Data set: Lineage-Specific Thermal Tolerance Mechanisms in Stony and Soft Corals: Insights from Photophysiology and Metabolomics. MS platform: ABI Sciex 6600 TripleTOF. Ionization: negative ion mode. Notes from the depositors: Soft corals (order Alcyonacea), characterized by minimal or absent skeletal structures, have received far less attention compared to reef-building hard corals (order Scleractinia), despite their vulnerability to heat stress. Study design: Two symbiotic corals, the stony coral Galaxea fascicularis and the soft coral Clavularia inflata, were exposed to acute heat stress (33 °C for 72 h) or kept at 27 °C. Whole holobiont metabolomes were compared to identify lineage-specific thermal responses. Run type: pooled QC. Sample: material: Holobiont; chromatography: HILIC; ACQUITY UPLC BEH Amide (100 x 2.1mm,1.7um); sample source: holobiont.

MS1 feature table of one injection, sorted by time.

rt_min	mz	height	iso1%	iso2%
0.12	93.009	9.2e6	6	-
0.13	122.000	6.1e6	-	-
0.13	109.004	5.4e6	-	-
0.17	93.009	9.4e6	-	-
0.17	112.015	3.3e6	-	-
0.18	103.015	1.5e7	-	-
0.20	94.981	3.3e6	-	-
0.20	82.030	3.2e6	-	-
0.21	86.008	2.6e6	-	-
0.23	121.004	3.0e6	-	-
0.24	91.030	9.1e6	-	-
0.24	99.020	8.1e6	-	-
0.24	122.000	6.1e6	-	-
0.24	109.004	5.8e6	-	-
0.24	112.015	3.5e6	-	-
0.24	117.929	3.1e6	-	-
0.24	110.000	2.3e6	-	-
0.25	93.009	9.7e6	-	-
0.25	106.041	8.7e6	-	-
0.25	100.999	8.6e6	-	-
0.25	103.017	7.6e5	-	-
0.28	82.030	3.2e6	-	-
0.29	103.015	1.5e7	-	-
0.29	91.030	8.6e6	-	-
0.32	413.122	1.4e7	-	-
0.32	409.160	1.2e7	-	-
0.32	417.078	1.2e7	-	-
0.32	420.061	5.9e6	-	-
0.33	750.833	1.5e7	-	-
0.33	458.069	1.5e7	-	-
0.33	746.839	1.5e7	-	-
0.33	712.529	1.4e7	-	-
0.33	390.082	1.4e7	-	-
0.33	493.996	1.4e7	-	-
0.33	799.172	1.4e7	-	-
0.33	517.003	1.4e7	-	-
0.33	837.144	1.3e7	39	108
0.33	843.151	1.3e7	35	-
0.33	713.528	1.3e7	-	-
0.33	711.530	1.3e7	-	-
